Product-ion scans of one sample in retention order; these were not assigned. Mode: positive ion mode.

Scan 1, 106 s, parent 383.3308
**top (> 50 %)** 365.3600
**high (20–50 %)** 322.9685
**mid (5–20 %)** 325.1039	175.1769	157.0614	366.2142	298.0207	257.2527	301.0543	243.2610	323.9752	135.1383	213.2728	285.1890

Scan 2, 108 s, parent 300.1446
**top (> 50 %)** 283.1264	282.1517	241.1265
**high (20–50 %)** 240.2354	242.1350	257.1721
**mid (5–20 %)** 215.1335	274.2648	265.2737	230.2151	212.1096	236.1873	99.0521	123.0449

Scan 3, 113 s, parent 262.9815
**top (> 50 %)** 132.1150	245.2245
**high (20–50 %)** 105.0486
**mid (5–20 %)** 165.0311	178.9342
**low (≤ 5 %)** 135.1186	221.2178	189.1551	215.0327	175.0969	199.2317	227.0945	218.9356	235.2662

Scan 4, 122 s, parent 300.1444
**top (> 50 %)** 282.1684	283.0424	300.1461
**high (20–50 %)** 241.1430
**mid (5–20 %)** 199.1029	258.2702	272.1903	242.1549	196.9788	271.1600	264.2699	196.2062	257.2693	259.0430

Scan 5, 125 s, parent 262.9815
**top (> 50 %)** 132.1182
**high (20–50 %)** 245.2446
**mid (5–20 %)** 105.0848	165.0450	205.0921
**low (≤ 5 %)** 217.2594	227.1138	203.1392	123.1249	137.0300	163.1327	175.0985	236.1826

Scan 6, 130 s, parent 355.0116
**top (> 50 %)** 309.0387	336.9803
**high (20–50 %)** 293.1097	295.1321	338.1319	311.0366
**mid (5–20 %)** 247.0946	299.3306	310.1836	239.0512	297.1828	251.0580	294.3297	263.2606

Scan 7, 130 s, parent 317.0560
**top (> 50 %)** 299.0080	270.9816	288.9934
**mid (5–20 %)** 256.9285	300.1184	274.9262	294.2199
**low (≤ 5 %)** 117.1144	199.2028	276.3464	281.2302	273.2041	259.2017	203.2599

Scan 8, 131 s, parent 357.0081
**top (> 50 %)** 311.1295	297.0558	339.1232	295.0693
**high (20–50 %)** 313.1209	247.1387	338.2605
**mid (5–20 %)** 310.1944	265.1762	299.2075	348.0581	312.1195	283.3528	339.9838

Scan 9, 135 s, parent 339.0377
**top (> 50 %)** 281.0310	311.0568
**mid (5–20 %)** 321.3584	303.3379
**low (≤ 5 %)** 225.1795	293.1418	293.9966	263.1187	163.1821

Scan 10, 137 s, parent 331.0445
**top (> 50 %)** 287.0289
**high (20–50 %)** 313.1942
**mid (5–20 %)** 269.1014	273.0891	299.1575	314.2217	271.1029	303.2261
**low (≤ 5 %)** 298.1035	225.0825	287.9944	210.8741	285.2641	270.3127

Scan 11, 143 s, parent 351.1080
**top (> 50 %)** 333.3579	211.1483	210.1568
**high (20–50 %)** 332.3229	315.2455
**mid (5–20 %)** 219.2246	307.1139	310.0952	163.1814	319.0548	218.2423	172.2207	331.3320	334.2865

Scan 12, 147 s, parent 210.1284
**top (> 50 %)** 192.0958
**high (20–50 %)** 193.1020	191.0897
**mid (5–20 %)** 150.0852	151.0916	149.0790
**low (≤ 5 %)** 164.1230	163.1168	148.1061

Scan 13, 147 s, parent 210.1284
**top (> 50 %)** 192.0486	193.0414
**high (20–50 %)** 191.0733

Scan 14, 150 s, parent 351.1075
**top (> 50 %)** 192.0956	171.1203
**high (20–50 %)** 193.1014	210.1286	163.1167	211.1344	191.0899	164.1219
**mid (5–20 %)** 337.2922	211.8469	176.8515	314.0696	294.8642	243.2808

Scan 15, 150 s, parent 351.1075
**top (> 50 %)** 333.2018	210.1392	211.1724
**high (20–50 %)** 171.1258	332.3482	293.1414	218.1002	303.3046	163.0940
**mid (5–20 %)** 331.2845	305.3123	323.3237	186.9273	254.2627

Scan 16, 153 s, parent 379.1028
**top (> 50 %)** 321.0991	361.3245
**high (20–50 %)** 370.7500	333.1577	347.1865
**mid (5–20 %)** 319.3501	287.2945	291.1919	292.0560	362.2675	297.0277	334.9918	247.0513
**low (≤ 5 %)** 186.2135

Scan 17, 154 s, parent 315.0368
**top (> 50 %)** 297.2263	283.0195
**high (20–50 %)** 287.1943	298.2029
**mid (5–20 %)** 255.0966	269.1793	215.2674	187.1506
**low (≤ 5 %)** 233.2240	300.0809	212.1949	138.0823	275.0594	227.2199

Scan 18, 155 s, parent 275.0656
**top (> 50 %)** 125.0830	257.2002	243.0981
**high (20–50 %)** 215.2348	229.1170
**mid (5–20 %)** 231.0672	144.1170	211.1549	173.0786	217.0141	258.2293	219.2412	230.0575	143.1059

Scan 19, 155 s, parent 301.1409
**top (> 50 %)** 301.1434
**mid (5–20 %)** 255.1130
**low (≤ 5 %)** 283.1081	241.0978	245.0798	240.2327	269.1310

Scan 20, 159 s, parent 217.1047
**top (> 50 %)** 199.2058
**high (20–50 %)** 175.9615	143.1281	161.1241	147.1574	181.1571	125.0950	173.2012
**mid (5–20 %)** 132.0338	101.0988	104.1128	199.8757	119.0242	135.1382

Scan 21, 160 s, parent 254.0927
**top (> 50 %)** 236.2186	237.1940
**high (20–50 %)** 187.1589	195.2380	172.1167
**mid (5–20 %)** 172.9633	194.0704	209.2162	219.2804	148.1481	177.1145	207.2227	222.2586	179.1765

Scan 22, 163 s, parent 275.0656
**top (> 50 %)** 125.0673
**mid (5–20 %)** 169.1164	143.0355	188.8530	211.2328	243.1843	207.1845
**low (≤ 5 %)** 217.2777	229.2509	202.9968	240.2608	125.8849	239.1074	174.0226

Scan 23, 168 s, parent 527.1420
**top (> 50 %)** 275.0653
**mid (5–20 %)** 128.9535	274.9106
**low (≤ 5 %)** 234.9175

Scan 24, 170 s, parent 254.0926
**top (> 50 %)** 236.1697
**high (20–50 %)** 237.1019
**mid (5–20 %)** 222.2345	195.2447	226.2475	198.1039
**low (≤ 5 %)** 194.2397	129.1121	196.0627	85.1010

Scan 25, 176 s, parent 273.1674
**top (> 50 %)** 255.2873
**high (20–50 %)** 133.1555	256.2068	198.2102	227.2070
**mid (5–20 %)** 205.1761	241.1813	229.1221	173.0224	203.2570	231.2462	176.1246	149.1899	111.0331

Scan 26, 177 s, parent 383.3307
**top (> 50 %)** 365.2756
**mid (5–20 %)** 323.0764	355.2769	247.2864	157.0729	366.2816	271.1994	351.2290	225.1068
**low (≤ 5 %)** 243.2213	300.9930	324.9971	341.2143	163.1123

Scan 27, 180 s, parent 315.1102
**top (> 50 %)** 255.1442	297.1971	283.2221
**high (20–50 %)** 256.2873	287.0876
**mid (5–20 %)** 298.1333	153.0582	269.3138	243.2185	257.2715	171.1183	216.1309	209.1477	266.1438

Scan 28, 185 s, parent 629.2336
**top (> 50 %)** 331.0443
**high (20–50 %)** 343.0336
**mid (5–20 %)** 332.0294	611.3503
**low (≤ 5 %)** 569.0157	344.0996	585.3695	371.1126

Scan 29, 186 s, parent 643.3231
**top (> 50 %)** 585.3182
**mid (5–20 %)** 625.3031	561.1448	583.2927	557.8729	611.3811	635.0866	599.1758	626.3062
**low (≤ 5 %)** 584.3460	373.1379	586.3648	570.1805	283.1867

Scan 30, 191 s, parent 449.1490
**top (> 50 %)** 393.0859
**high (20–50 %)** 337.0233	449.1471
**mid (5–20 %)** 260.9932	351.1835	128.9536
**low (≤ 5 %)** 431.3327	375.2671	304.1352

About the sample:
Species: Homo sapiens
Mass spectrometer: LTQ Velos ETD
Study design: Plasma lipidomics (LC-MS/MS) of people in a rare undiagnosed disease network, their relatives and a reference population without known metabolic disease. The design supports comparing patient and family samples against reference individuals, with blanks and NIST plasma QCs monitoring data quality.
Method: LC-MS/MS lipidomics positive mode
Material: blood plasma
Clinical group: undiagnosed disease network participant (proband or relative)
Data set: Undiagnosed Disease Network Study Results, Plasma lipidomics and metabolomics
